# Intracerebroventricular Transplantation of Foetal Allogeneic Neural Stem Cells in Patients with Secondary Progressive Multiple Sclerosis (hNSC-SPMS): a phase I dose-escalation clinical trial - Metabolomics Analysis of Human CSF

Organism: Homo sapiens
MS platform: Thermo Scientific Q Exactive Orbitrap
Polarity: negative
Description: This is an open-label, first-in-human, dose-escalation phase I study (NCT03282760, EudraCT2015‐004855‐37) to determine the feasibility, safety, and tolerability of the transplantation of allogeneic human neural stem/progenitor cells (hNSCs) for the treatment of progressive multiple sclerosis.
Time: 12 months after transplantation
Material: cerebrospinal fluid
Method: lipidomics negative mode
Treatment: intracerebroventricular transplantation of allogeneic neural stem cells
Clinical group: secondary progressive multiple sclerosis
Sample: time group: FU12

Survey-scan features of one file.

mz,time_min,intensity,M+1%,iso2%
129.0544,1.56,9.7e3,-,-
311.0631,1.56,9.2e3,-,-
254.9978,1.56,9.1e3,-,-
302.0226,1.57,1.4e4,-,-
320.1979,1.57,9.3e3,-,-
227.0039,1.58,3.5e4,-,-
267.1717,1.58,2.2e4,-,-
203.0931,1.58,1.9e4,-,-
222.9365,1.58,1.9e4,-,-
361.0448,1.58,1.7e4,-,-
322.1775,1.58,1.5e4,-,-
219.1249,1.58,1.4e4,-,-
141.0738,1.58,9.6e3,-,-
211.1704,1.58,9.3e3,-,-
299.1500,1.58,7.9e3,-,-
226.0066,1.58,4.5e4,-,-
185.1287,1.58,1.2e4,-,-
200.0822,1.58,1.1e4,-,-
166.0613,1.58,9.4e3,-,-
237.1437,1.58,9.0e3,-,-
178.0613,1.59,8.1e3,-,-
318.1828,1.59,7.3e3,-,-
746.1378,1.60,1.3e4,-,-
179.0930,1.60,1.3e4,-,-
281.1873,1.60,1.2e4,-,-
228.9658,1.60,1.0e4,-,-
287.0110,1.60,7.8e3,-,-
285.0267,1.61,1.3e4,-,-
183.1382,1.61,1.0e4,-,-
191.1282,1.61,9.2e3,-,-
258.1245,1.61,7.9e3,-,-
146.0713,1.61,1.7e4,-,-
231.1249,1.61,1.4e4,-,-
204.9400,1.61,1.4e4,-,-
243.1352,1.61,1.2e4,-,-
524.1358,1.61,1.1e4,-,-
274.1665,1.61,9.4e3,-,-
159.0666,1.61,9.1e3,-,-
232.1555,1.61,7.6e3,-,-
231.1136,1.62,1.3e4,-,-
237.9927,1.62,1.2e4,-,-
238.6769,1.62,1.1e4,-,-
198.0591,1.62,1.1e4,-,-
139.0753,1.62,8.6e3,-,-
175.1332,1.62,8.0e3,-,-
264.1820,1.62,7.9e3,-,-
208.1165,1.62,7.3e3,-,-
251.1402,1.63,1.8e4,-,-
226.1195,1.63,1.3e4,-,-
218.0934,1.63,1.0e4,-,-
184.0094,1.63,9.4e3,-,-
276.1717,1.63,8.9e3,-,-
187.1081,1.63,7.7e3,-,-
297.1822,1.63,7.3e3,-,-
307.1917,1.63,7.6e4,23,-
200.0823,1.63,1.1e4,-,-
176.9801,1.63,1.0e4,-,-
283.2283,1.63,1.0e4,-,-
523.0811,1.63,1.0e4,-,-
296.1619,1.63,9.1e3,-,-
172.1416,1.63,8.2e3,-,-
197.1176,1.64,1.0e4,-,-
448.0645,1.64,8.8e3,-,-
229.1193,1.64,8.1e3,-,-
162.0187,1.65,1.1e4,-,-
278.1880,1.66,1.2e4,-,-
498.0938,1.66,1.4e4,-,-
212.1403,1.66,1.0e4,-,-
161.0446,1.67,5.1e4,-,-
206.1293,1.67,1.6e4,-,-
202.1443,1.67,1.2e4,-,-
226.1080,1.67,1.2e4,-,-
270.2522,1.67,1.2e4,-,-
152.9671,1.67,1.1e4,-,-
208.0973,1.67,9.4e3,-,-
317.0716,1.68,6.1e4,-,-
317.0545,1.68,5.3e4,-,-
349.0556,1.68,2.4e4,-,-
246.1249,1.68,2.0e4,-,-
244.1555,1.68,1.4e4,-,-
160.0970,1.68,1.3e4,-,-
214.0982,1.68,1.2e4,-,-
158.8588,1.68,1.2e4,-,-
305.1977,1.68,1.1e4,-,-
149.0597,1.68,9.7e3,-,-
395.0690,1.68,7.5e4,36,29
135.0470,1.68,7.0e4,-,-
159.9458,1.68,5.4e4,-,-
332.0521,1.68,4.9e4,-,-
333.0491,1.68,4.1e4,-,-
239.1400,1.68,3.0e4,-,-
241.0026,1.68,1.5e4,-,-
264.1717,1.68,1.3e4,-,-
134.0460,1.68,1.3e4,-,-
351.0521,1.68,1.1e4,-,-
264.9520,1.68,9.3e3,-,-
270.1543,1.68,9.2e3,-,-
178.5034,1.68,9.2e3,-,-
134.0348,1.68,8.3e3,-,-
301.1672,1.68,8.2e3,-,-
301.0411,1.69,4.7e4,-,-
168.0657,1.69,1.7e4,-,-
351.0162,1.69,1.4e4,-,-
169.0609,1.69,1.1e4,-,-
264.9837,1.69,1.1e4,-,-
243.1604,1.69,1.0e4,-,-
146.0236,1.69,9.4e3,-,-
173.0243,1.70,2.8e4,-,-
198.0589,1.70,1.3e4,-,-
211.1702,1.70,9.0e3,-,-
301.0484,1.70,1.1e4,-,-
284.9914,1.71,1.2e4,-,-
312.4972,1.71,1.2e4,-,-
272.1506,1.71,1.1e4,-,-
237.1358,1.71,1.0e4,-,-
233.1545,1.72,1.1e5,17,-
525.2495,1.72,6.1e4,-,-
237.0437,1.72,2.3e4,-,-
313.6579,1.72,2.1e4,-,-
297.5823,1.72,1.6e4,-,-
429.3010,1.72,1.4e4,-,-
247.1201,1.72,1.2e4,-,-
176.9802,1.72,9.4e3,-,-
170.0926,1.72,8.0e3,-,-
223.1083,1.72,1.8e4,-,-
353.2003,1.72,1.6e4,-,-
157.0608,1.72,1.5e4,-,-
195.0771,1.72,1.2e4,-,-
282.1464,1.72,1.0e4,-,-
449.1739,1.73,3.0e4,-,-
344.9990,1.73,1.5e4,-,-
259.1211,1.73,1.3e4,-,-
240.1354,1.73,1.0e4,-,-
237.9928,1.74,1.1e4,-,-
282.1827,1.74,1.1e4,-,-
243.1350,1.74,1.0e4,-,-
250.1449,1.74,7.9e3,-,-
498.0933,1.75,1.7e4,-,-
129.0545,1.75,1.1e4,-,-
231.0900,1.75,1.0e4,-,-
583.2568,1.75,7.1e4,36,-
395.2441,1.75,5.8e4,23,-
313.1649,1.75,1.7e4,-,-
358.9938,1.75,1.4e4,-,-
277.1670,1.75,1.4e4,-,-
184.0094,1.75,1.1e4,-,-
222.1136,1.75,1.0e4,-,-
144.0555,1.75,1.0e4,-,-
134.0599,1.75,9.1e3,-,-
526.2529,1.76,2.1e4,-,-
243.0601,1.76,1.9e4,-,-
140.0818,1.76,1.1e4,-,-
182.1008,1.76,8.7e3,-,-
215.1286,1.76,8.7e3,-,-
381.0715,1.77,9.9e4,32,23
216.1138,1.77,1.6e4,-,-
367.0557,1.77,1.5e4,-,-
152.9671,1.77,1.5e4,-,-
313.1765,1.77,1.2e4,-,-
261.1455,1.77,1.1e4,-,-
329.0735,1.77,1.1e4,-,-
143.9903,1.77,1.1e4,-,-
254.9976,1.77,1.1e4,-,-
159.1016,1.77,1.0e4,-,-
156.9799,1.77,9.7e3,-,-
139.0501,1.77,8.9e3,-,-
204.1234,1.77,8.8e3,-,-
168.0188,1.78,3.1e4,-,-
227.1398,1.78,1.9e4,-,-
225.1494,1.78,1.2e4,-,-
389.2913,1.78,1.1e4,-,-
142.0191,1.78,1.0e4,-,-
171.0766,1.78,9.9e3,-,-
311.2228,1.78,9.4e3,-,-
272.1409,1.78,8.3e3,-,-
286.0643,1.78,6.4e4,-,-
287.0622,1.78,5.7e4,-,-
209.0667,1.78,5.2e4,-,-
177.0781,1.78,3.0e4,-,-
195.0144,1.78,1.5e4,-,-
274.1565,1.78,1.4e4,-,-
400.9448,1.78,1.3e4,-,-
272.0571,1.78,1.3e4,-,-
212.1402,1.78,1.0e4,-,-
126.0548,1.78,9.6e3,-,-
252.1604,1.78,9.3e3,-,-
271.2281,1.79,4.0e4,-,-
252.1352,1.79,1.3e4,-,-
303.0031,1.79,1.2e4,-,-
466.1118,1.79,1.1e4,-,-
231.1247,1.79,1.1e4,-,-
267.1971,1.79,1.0e4,-,-
307.1587,1.80,2.6e4,-,-
243.1249,1.80,1.3e4,-,-
268.1667,1.80,1.1e4,-,-
197.1541,1.81,1.4e4,-,-
156.1020,1.81,1.4e4,-,-
719.3442,1.81,1.2e4,-,-
451.0405,1.81,1.2e4,-,-
239.4460,1.82,3.5e4,-,-
299.6216,1.82,1.2e4,-,-
284.0306,1.82,7.0e3,-,-
265.1481,1.82,1.0e5,22,-
283.1556,1.82,1.1e4,-,-
208.0973,1.82,1.0e4,-,-
377.0039,1.83,9.0e4,-,-
293.1799,1.83,3.9e4,-,-
278.1879,1.83,1.3e4,-,-
139.0502,1.83,9.9e3,-,-
214.0982,1.83,9.7e3,-,-
301.1770,1.83,8.4e3,-,-
222.6830,1.84,2.0e4,-,-
294.1826,1.84,1.4e4,-,-
277.1562,1.84,9.4e3,-,-
298.1770,1.84,7.4e3,-,-
445.1998,1.84,1.5e4,-,-
134.0599,1.84,1.1e4,-,-
184.0095,1.84,1.0e4,-,-
240.1606,1.84,1.0e4,-,-
168.0769,1.84,9.8e3,-,-
176.9802,1.84,9.8e3,-,-
184.1084,1.84,8.4e3,-,-
429.3008,1.86,2.5e4,43,-
222.9766,1.86,1.5e4,-,-
250.1448,1.86,1.9e4,-,-
129.0544,1.86,1.1e4,-,-
240.8705,1.86,1.1e4,-,-
231.0902,1.86,9.3e3,-,-
333.1385,1.87,2.9e4,-,-
327.1807,1.87,1.4e4,-,-
524.1352,1.87,1.2e4,-,-
240.1352,1.87,1.0e4,-,-
277.1668,1.87,8.7e3,-,-
302.0054,1.88,2.5e4,-,-
305.2159,1.88,1.6e4,-,-
261.1455,1.88,9.1e3,-,-
360.0851,1.89,1.5e4,-,-
143.9903,1.89,8.4e3,-,-
277.1843,1.89,6.9e4,-,-
228.9659,1.89,1.5e4,-,-
313.1765,1.89,1.2e4,-,-
183.1382,1.89,9.3e3,-,-
351.0521,1.90,1.4e4,-,-
284.9915,1.90,1.3e4,-,-
229.1441,1.90,1.1e4,-,-
270.1544,1.90,1.1e4,-,-
222.1134,1.90,8.3e3,-,-
160.0969,1.90,7.8e3,-,-
374.1002,1.91,1.5e4,-,-
499.0721,1.91,1.4e4,-,-
333.2284,1.91,1.4e4,-,-
264.9835,1.91,1.2e4,-,-
242.0384,1.91,1.1e4,-,-
185.0813,1.91,1.1e4,-,-
179.0557,1.91,9.5e3,-,-
349.0555,1.92,2.5e4,-,-
405.2857,1.92,1.2e4,-,-
375.0965,1.92,1.1e4,-,-
252.1605,1.92,1.1e4,-,-
243.0357,1.92,9.9e3,-,-
519.1031,1.92,8.7e3,-,-
303.0028,1.92,1.8e4,-,-
253.1196,1.92,9.7e3,-,-
375.0610,1.92,9.2e3,-,-
289.1669,1.92,9.1e3,-,-
344.0388,1.93,1.9e4,-,-
327.1925,1.93,1.6e4,-,-
489.2494,1.93,1.3e4,-,-
263.1402,1.93,1.2e4,-,-
208.0973,1.93,1.2e4,-,-
179.1182,1.94,9.3e3,-,-
168.0018,1.94,1.3e4,-,-
156.9800,1.94,9.0e3,-,-
259.1209,1.95,1.4e4,-,-
169.0610,1.95,1.1e4,-,-
161.8931,1.95,1.0e4,-,-
238.1197,1.95,1.0e4,-,-
270.2522,1.95,9.6e3,-,-
391.0198,1.96,2.8e4,-,-
249.1243,1.96,1.1e4,-,-
264.1718,1.96,1.1e4,-,-
243.9531,1.96,9.0e3,-,-
239.0232,1.96,3.6e4,-,-
298.2471,1.96,1.6e4,-,-
309.1747,1.97,3.6e4,-,-
340.2035,1.97,2.9e4,-,-
345.0679,1.97,2.5e4,-,-
295.2282,1.97,1.2e4,-,-
278.1511,1.97,1.1e4,-,-
423.0741,1.98,1.2e5,37,-
247.0438,1.98,7.4e4,-,-
152.9671,1.98,7.3e4,-,-
247.0312,1.98,5.7e4,-,-
133.9847,1.98,3.5e4,-,-
147.0292,1.98,3.5e4,-,-
209.0303,1.98,3.3e4,-,-
168.0188,1.98,2.7e4,-,-
310.1777,1.98,1.8e4,-,-
272.1506,1.98,1.4e4,-,-
226.1081,1.98,1.2e4,-,-
164.8168,1.98,1.1e5,-,-
469.0877,1.98,9.8e4,38,-
387.0975,1.98,8.5e4,24,-
211.0635,1.98,7.1e4,-,-
313.6590,1.98,5.5e4,-,-
225.0615,1.98,5.4e4,-,-
210.0704,1.98,4.8e4,-,-
207.0874,1.98,3.6e4,-,-
312.4968,1.98,3.1e4,-,-
433.1024,1.98,2.9e4,-,-
296.5096,1.98,2.8e4,-,-
377.0392,1.98,2.3e4,-,-
171.0191,1.98,2.1e4,-,-
213.0252,1.98,2.1e4,-,-
311.0629,1.98,2.0e4,-,-
238.9897,1.98,1.9e4,-,-
151.9873,1.98,1.6e4,-,-
317.0715,2.00,1.2e5,12,-
419.0505,2.00,1.0e5,39,-
316.0577,2.00,1.0e5,-,-
389.8811,2.00,1.0e5,-,-
388.2800,2.00,9.9e4,-,-
164.8202,2.00,8.5e4,-,-
509.0098,2.00,8.1e4,-,-
312.5038,2.00,5.3e4,-,-
602.3463,2.00,4.7e4,44,-
523.0617,2.00,4.7e4,-,-
297.5831,2.00,4.4e4,-,-
296.5161,2.00,4.2e4,-,-
222.6830,2.00,3.2e4,-,-
527.0203,2.00,2.7e4,-,-
228.9658,2.00,2.6e4,-,-
581.0492,2.00,2.5e4,-,-
746.1377,2.00,2.5e4,-,-
266.9629,2.00,2.5e4,-,-
430.0476,2.00,2.1e4,-,-
434.0115,2.00,2.0e4,-,-
158.8585,2.00,2.0e4,-,-
195.0144,2.00,1.9e4,-,-
279.1637,2.00,1.8e4,-,-
241.1193,2.00,1.7e4,-,-
200.1286,2.00,1.6e4,-,-
505.0518,2.01,1.2e5,33,21
159.9461,2.01,1.1e5,-,-
226.9865,2.01,1.1e5,-,-
304.9644,2.01,8.6e4,-,-
244.9974,2.01,7.2e4,-,-
595.1005,2.01,7.1e4,57,-
179.9056,2.01,7.0e4,-,-
471.0658,2.01,6.6e4,46,-
457.0644,2.01,6.0e4,-,-
171.1018,2.01,5.8e4,-,-
173.0242,2.01,5.3e4,-,-
287.0446,2.01,4.6e4,-,-
397.0663,2.01,4.5e4,-,-
137.0264,2.01,4.3e4,-,-
509.0641,2.01,4.3e4,-,-
379.0008,2.01,4.3e4,-,-
345.0323,2.01,4.1e4,-,-
389.2899,2.01,3.7e4,-,-
507.1391,2.01,3.7e4,-,-
232.9244,2.01,3.7e4,-,-
221.1543,2.01,3.5e4,-,-
302.0229,2.01,3.4e4,-,-
154.9462,2.01,3.4e4,-,-
493.1238,2.01,3.3e4,-,-
281.0158,2.01,2.6e4,-,-
361.0810,2.01,2.5e4,-,-
353.2006,2.01,2.4e4,-,-
166.9928,2.01,2.2e4,-,-
257.2395,2.01,2.2e4,-,-
301.0321,2.01,1.8e4,-,-
178.5038,2.01,1.6e4,-,-
140.0706,2.02,9.5e4,-,-
479.1084,2.02,5.0e4,-,-
367.2124,2.02,4.5e4,-,-
208.9755,2.02,4.2e4,-,-
282.9861,2.02,2.7e4,-,-
550.9618,2.02,2.4e4,-,-
242.1396,2.02,2.2e4,-,-
365.0313,2.02,2.2e4,-,-
174.0665,2.02,2.1e4,-,-
455.0707,2.02,2.0e4,-,-
581.1038,2.02,1.3e4,-,-
388.2705,2.03,4.8e4,-,-
222.9764,2.03,1.4e4,-,-
270.2155,2.04,2.9e4,-,-
154.0499,2.04,1.9e4,-,-
132.0442,2.04,1.7e4,-,-
351.0525,2.04,1.7e4,-,-
263.1516,2.04,1.5e4,-,-
255.1716,2.04,1.4e4,-,-
291.2004,2.04,6.3e4,-,-
231.1347,2.04,2.3e4,-,-
295.2282,2.04,1.9e4,-,-
253.0752,2.04,1.9e4,-,-
146.0714,2.04,1.5e4,-,-
168.0017,2.04,1.4e4,-,-
281.1874,2.04,1.2e4,-,-
425.0701,2.05,3.4e4,-,-
